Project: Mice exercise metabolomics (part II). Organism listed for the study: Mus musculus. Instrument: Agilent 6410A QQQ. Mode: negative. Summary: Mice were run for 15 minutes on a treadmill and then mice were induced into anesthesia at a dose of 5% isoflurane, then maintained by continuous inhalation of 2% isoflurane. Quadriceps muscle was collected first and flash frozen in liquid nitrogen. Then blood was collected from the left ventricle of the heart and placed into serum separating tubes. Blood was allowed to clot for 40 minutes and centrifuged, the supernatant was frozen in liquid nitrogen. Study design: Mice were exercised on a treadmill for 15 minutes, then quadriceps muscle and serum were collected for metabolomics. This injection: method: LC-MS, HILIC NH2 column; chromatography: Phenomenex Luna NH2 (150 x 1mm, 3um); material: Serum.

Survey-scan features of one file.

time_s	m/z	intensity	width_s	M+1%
948	824.056	3.9e3	33	-
948	486.550	3.4e3	29	-
948	157.112	3.0e3	40	-
948	1000.056	2.5e3	32	76
948	1052.998	2.3e3	39	55
948	1008.043	2.0e3	28	53
948	212.023	1.8e3	31	-
948	997.016	1.8e3	22	-
949	854.022	5.8e3	35	-
949	973.090	3.9e3	33	46
949	876.003	3.6e3	40	-
949	1022.535	2.1e3	34	-
949	348.502	2.0e3	8	-
949	334.023	2.0e3	42	-
949	268.051	1.7e3	19	-
949	1089.955	1.7e3	42	-
949	1015.042	1.6e3	37	-
950	659.547	6.4e3	34	-
950	689.514	4.3e3	38	-
950	256.015	3.8e3	14	-
950	332.029	3.0e3	35	-
950	884.991	2.6e3	44	-
950	145.101	1.8e3	17	-
950	1068.477	1.7e3	35	-
951	670.537	6.1e3	37	-
951	663.044	5.1e3	40	-
951	835.046	4.5e3	35	71
951	255.087	3.7e3	21	-
951	203.105	3.6e3	46	-
951	651.559	3.5e3	31	-
951	183.996	3.1e3	45	-
951	269.011	2.5e3	17	-
951	213.024	2.3e3	32	-
951	1195.533	2.0e3	35	82
951	685.513	2.0e3	30	-
952	683.028	6.7e3	42	-
952	358.995	5.8e3	44	32
952	1019.034	4.0e3	49	62
952	854.524	3.2e3	36	77
952	525.003	3.0e3	35	-
952	722.979	2.4e3	46	-
952	166.012	2.2e3	37	-
952	1027.522	1.6e3	29	-
953	448.981	5.6e3	45	-
953	883.990	3.8e3	39	65
953	227.991	2.3e3	28	-
953	874.001	2.3e3	30	48
953	211.007	1.9e3	14	-
953	1184.041	1.9e3	32	86
953	1032.012	1.8e3	37	-
953	707.492	1.7e3	28	-
954	1012.047	4.8e3	40	-
954	873.001	4.6e3	37	70
954	666.534	3.4e3	29	-
954	1060.489	2.0e3	37	-
954	686.019	1.6e3	35	-
955	513.515	6.0e3	37	-
955	865.513	3.6e3	38	36
955	738.955	2.3e3	41	-
955	157.022	2.1e3	7	-
955	497.540	2.0e3	33	-
956	542.981	5.7e3	42	44
956	1086.951	5.6e3	43	-
956	273.074	4.4e3	43	-
956	697.501	2.4e3	27	-
956	165.015	2.4e3	11	-
956	1088.952	2.1e3	42	-
956	892.478	1.9e3	25	85
956	348.506	1.9e3	21	-
956	816.067	1.8e3	27	-
956	515.010	1.8e3	37	-
957	285.039	6.5e3	38	15
957	1064.972	6.1e3	38	-
957	1028.021	4.1e3	40	50
957	256.012	4.1e3	41	-
957	1038.011	3.3e3	33	70
957	168.975	3.2e3	35	-
957	1102.927	3.2e3	37	48
957	708.491	3.0e3	34	-
957	1049.500	2.6e3	35	-
957	212.023	2.1e3	8	-
957	862.512	2.0e3	28	-
957	1057.487	1.9e3	26	-
957	1066.977	1.7e3	39	-
957	269.060	1.7e3	7	-
958	531.990	6.7e3	35	40
958	159.117	5.7e3	46	-
958	422.946	4.9e3	46	-
958	241.049	2.8e3	31	-
958	1124.908	2.8e3	43	-
958	715.978	2.4e3	24	46
958	543.981	2.1e3	37	-
958	843.535	1.9e3	30	-
959	370.978	2.9e3	30	-
959	1087.953	2.8e3	42	-
959	561.952	2.5e3	8	-
959	254.013	2.1e3	22	-
959	903.469	1.8e3	40	-
960	772.912	5.5e3	25	-
960	707.991	5.4e3	37	-
960	737.957	3.1e3	40	50
960	1067.977	2.9e3	37	74
960	1065.976	2.8e3	39	-
960	550.968	2.8e3	21	46
960	337.024	2.8e3	7	-
960	862.011	2.8e3	33	-
960	891.978	2.7e3	26	-
960	168.977	2.5e3	7	-
960	561.959	2.2e3	38	-
960	504.907	2.0e3	7	-
960	512.515	1.8e3	33	-
960	727.468	1.8e3	38	-
960	285.093	1.8e3	8	-
960	1045.999	1.7e3	31	-
961	720.983	5.6e3	45	-
961	464.954	3.2e3	39	-
961	910.955	1.8e3	20	63
961	1075.967	1.6e3	37	95
962	500.919	5.4e3	44	24
962	726.972	4.2e3	38	-
962	156.993	3.3e3	29	-
963	501.524	2.2e3	36	-
964	353.009	6.8e3	47	-
964	696.501	2.3e3	31	-
965	627.098	4.7e3	7	54
965	223.061	3.0e3	12	-
965	1004.051	2.9e3	44	51
965	1101.939	2.7e3	33	-
965	649.078	2.3e3	9	-
965	269.055	2.2e3	6	-
965	688.514	1.7e3	34	-
965	715.481	1.7e3	28	-
966	1026.031	5.5e3	8	-
966	507.217	4.4e3	18	28
966	849.040	3.7e3	15	46
966	1048.007	3.3e3	8	-
966	1079.960	3.1e3	43	57
966	1085.965	2.5e3	18	-
966	988.074	2.4e3	6	-
966	1010.050	2.4e3	9	-
966	826.057	1.9e3	6	-
966	1069.983	1.7e3	47	-
966	447.988	1.7e3	10	-
966	268.054	1.7e3	12	-
967	1042.006	4.1e3	47	53
967	446.992	2.0e3	35	-
967	1032.025	1.8e3	14	-
967	871.024	1.7e3	11	55
967	810.086	1.6e3	13	-
968	1194.038	2.1e3	14	-
968	996.998	1.8e3	25	-
969	255.019	6.6e3	9	-
969	1056.988	5.0e3	14	43
969	256.025	4.6e3	9	-
969	1078.966	4.5e3	16	-
969	199.977	3.7e3	10	-
969	1116.920	3.3e3	15	50
970	1034.010	6.5e3	13	-
970	1071.964	6.0e3	12	36
970	421.950	5.6e3	9	-
970	1093.945	3.9e3	13	106
970	787.896	3.7e3	16	52
970	863.018	3.7e3	11	-
970	1055.991	3.7e3	13	-
970	1109.921	3.4e3	12	43
970	154.952	3.2e3	15	-
970	408.056	3.2e3	10	-
970	337.987	3.1e3	9	-
970	227.995	3.1e3	9	-
970	900.971	2.7e3	10	-
970	899.974	2.2e3	11	-
970	766.919	2.2e3	15	-
970	183.001	2.1e3	9	-
970	212.033	1.7e3	11	-
971	878.991	4.9e3	11	-
971	493.033	4.3e3	9	-
971	407.051	4.2e3	10	-
971	325.994	4.2e3	10	-
971	409.060	4.1e3	10	-
971	877.989	4.0e3	10	-
971	917.947	3.8e3	11	32
971	1187.040	3.2e3	10	38
971	574.985	2.6e3	9	-
971	225.980	2.3e3	9	-
971	939.930	2.1e3	12	66
971	211.031	2.1e3	7	-
971	884.999	1.8e3	12	-
971	923.954	1.7e3	13	86
971	239.996	1.7e3	9	-
971	184.954	1.6e3	6	-
972	383.958	6.7e3	9	-
972	157.104	5.8e3	12	-
972	437.923	5.6e3	9	-
972	517.015	5.0e3	12	-
972	518.017	4.9e3	11	-
972	300.014	4.4e3	9	-
972	901.974	4.4e3	11	-
972	802.871	3.5e3	14	30
972	515.898	3.0e3	9	-
972	1131.902	2.7e3	13	82
972	885.999	2.5e3	12	-
972	453.048	2.0e3	6	-
972	916.948	1.9e3	11	-
972	590.955	1.7e3	11	-
973	811.086	3.2e3	14	-
973	342.996	2.2e3	10	-
974	770.925	3.8e3	13	-
974	1100.946	2.6e3	14	-
975	786.898	6.4e3	14	-
975	755.946	5.5e3	18	-
975	1041.011	5.5e3	17	-
975	1003.055	4.5e3	14	-
975	750.942	3.3e3	17	-
975	577.901	2.2e3	8	-
975	1147.877	1.7e3	13	-
975	629.108	1.6e3	7	-
976	171.509	6.3e3	6	19
976	1062.990	3.4e3	16	-
976	627.109	3.0e3	8	-
976	367.995	3.0e3	14	-
976	1025.034	2.2e3	14	-
976	447.000	2.0e3	7	-
976	1138.901	1.9e3	15	-
977	421.958	5.6e3	7	-
977	156.033	4.8e3	7	-
977	732.970	4.1e3	15	-
977	515.908	3.2e3	5	-
977	739.971	2.8e3	20	-
977	237.000	2.6e3	8	-
977	477.947	2.5e3	15	-
977	702.016	2.3e3	18	-
977	211.039	2.1e3	7	-
978	187.108	6.1e3	6	-
978	145.061	4.9e3	7	-
978	131.046	4.5e3	7	-
978	159.077	3.8e3	5	-
978	735.967	3.3e3	16	-
978	773.919	2.2e3	28	56
978	161.056	1.9e3	6	-
978	337.040	1.9e3	5	-
978	74.035	1.8e3	6	-
978	737.964	1.8e3	10	-
979	729.966	5.4e3	7	21
979	173.092	5.4e3	6	-
979	135.041	4.7e3	7	-
979	713.989	4.2e3	17	50
979	201.122	3.5e3	6	-
979	73.040	2.7e3	6	-
979	751.943	2.6e3	18	71
979	767.920	2.2e3	9	-
979	215.138	2.2e3	7	-
979	966.983	2.1e3	27	-
979	71.025	2.0e3	7	-
979	981.994	1.9e3	16	-
979	677.031	1.8e3	8	49
979	789.903	1.7e3	6	-
980	113.037	5.0e3	7	-
980	255.242	4.3e3	9	-
980	209.042	2.8e3	8	-
980	701.008	2.1e3	8	-
980	677.039	1.9e3	7	-
980	700.011	1.9e3	11	-
980	149.023	1.6e3	6	-
981	141.027	6.1e3	9	-
981	112.052	4.9e3	5	-
981	59.024	4.4e3	8	-
981	165.051	3.8e3	6	-
981	259.032	2.8e3	11	-
981	176.995	2.7e3	9	-
981	69.046	2.5e3	8	-
981	191.117	2.2e3	5	-
981	220.897	2.2e3	11	-
981	503.912	1.7e3	7	-
982	145.025	4.8e3	7	-
982	444.975	2.7e3	5	-
982	132.947	2.2e3	9	-
982	229.019	2.0e3	6	-
982	210.926	1.8e3	5	-
983	207.078	5.2e3	10	-
983	85.039	3.0e3	8	-
983	392.955	2.1e3	12	-
983	470.965	2.0e3	4	-
983	504.908	1.9e3	16	-
984	448.981	5.9e3	10	-
984	411.024	4.4e3	9	31
984	442.979	2.2e3	7	-
984	615.854	2.2e3	7	-
984	508.918	2.1e3	11	-
984	308.803	1.7e3	5	-
985	464.956	5.9e3	10	22
985	501.913	5.5e3	10	43
985	96.967	4.6e3	5	-
985	577.896	3.9e3	6	-
985	486.936	3.5e3	9	-
985	171.075	3.1e3	11	-
985	450.969	3.0e3	9	-
985	290.872	2.9e3	10	-
985	488.930	2.8e3	22	-
985	292.836	2.7e3	7	-
985	561.923	2.3e3	7	-
985	524.958	2.2e3	10	-
985	546.945	1.9e3	10	-
985	831.936	1.7e3	11	-
986	232.895	5.4e3	4	-
986	517.886	4.3e3	9	-
986	254.016	4.0e3	22	-
986	226.993	3.7e3	13	-
986	174.943	3.4e3	4	-
986	524.889	2.7e3	9	-
986	599.876	2.4e3	7	45
986	637.833	1.7e3	7	-
986	562.926	1.7e3	13	-
986	824.933	1.6e3	11	-
987	539.875	2.8e3	14	-
987	470.959	2.1e3	6	-
987	523.893	2.0e3	9	-
987	374.982	1.9e3	6	-
987	555.842	1.7e3	10	-
987	308.886	1.6e3	9	-
987	846.913	1.6e3	12	58
988	315.056	4.8e3	56	-
988	171.505	2.3e3	23	-
988	472.953	2.1e3	23	-
988	279.127	2.0e3	12	-
988	288.959	1.7e3	5	-
988	158.032	1.6e3	5	-
989	583.253	3.1e3	5	-
989	352.017	2.8e3	24	-
989	471.958	1.8e3	8	-
989	163.045	1.7e3	8	-
990	145.021	4.9e3	8	-
990	238.088	1.9e3	7	-
990	957.941	1.8e3	70	-
991	164.017	3.9e3	22	-
991	273.014	3.8e3	6	-
991	223.064	2.5e3	10	-
991	982.002	2.2e3	12	-
991	147.036	2.0e3	12	-
991	727.984	1.9e3	37	-
991	477.953	1.7e3	22	-
992	335.040	4.8e3	37	26
992	246.996	2.3e3	4	-
992	326.003	1.6e3	35	-
993	132.943	4.0e3	22	-
993	360.078	2.6e3	6	-
993	755.963	2.3e3	14	52
993	399.036	2.0e3	6	-
994	255.238	4.6e3	39	-
994	382.967	4.0e3	9	-
994	537.887	2.8e3	9	-
994	368.006	2.3e3	7	-
994	786.912	2.2e3	21	60
994	764.936	2.2e3	10	-
994	406.982	2.1e3	24	-
994	157.128	2.0e3	41	-
994	173.963	1.9e3	35	-
994	374.987	1.8e3	8	-
994	487.931	1.7e3	32	-
994	559.874	1.6e3	9	-
995	77.045	3.6e3	7	-
995	484.959	2.8e3	15	-
995	236.867	2.4e3	12	-
995	188.942	1.9e3	18	-
996	137.032	6.8e3	9	-
996	220.893	5.0e3	14	-
996	955.972	4.6e3	27	-
996	216.987	4.2e3	8	-
996	210.918	3.5e3	12	-
996	248.982	3.1e3	8	-
996	771.939	2.6e3	14	-
996	521.917	2.6e3	15	-
996	192.909	2.4e3	28	-
996	718.005	2.3e3	11	57
996	483.960	2.1e3	18	-
996	503.908	2.0e3	26	-
996	543.898	1.8e3	12	45
996	770.938	1.7e3	18	-
997	204.920	4.9e3	17	-
997	499.934	4.7e3	20	49
997	138.948	4.1e3	25	-
997	116.968	3.3e3	26	-
997	210.921	3.1e3	22	-
997	537.893	3.0e3	11	-
998	421.958	4.1e3	23	34
998	188.908	2.1e3	20	-
998	192.962	2.1e3	39	-
998	122.973	1.8e3	21	-
999	583.260	6.0e3	11	38
999	463.310	4.1e3	8	32
999	254.884	1.8e3	11	-
999	285.104	1.7e3	42	-
999	593.885	1.6e3	21	49
1000	966.001	6.0e3	27	35
1000	134.929	3.7e3	19	-
1000	226.992	2.6e3	8	-
1001	261.014	5.8e3	8	-
1001	114.933	3.1e3	17	-
1001	283.270	2.3e3	31	-
1001	208.075	2.2e3	18	-
1003	176.987	4.5e3	46	-
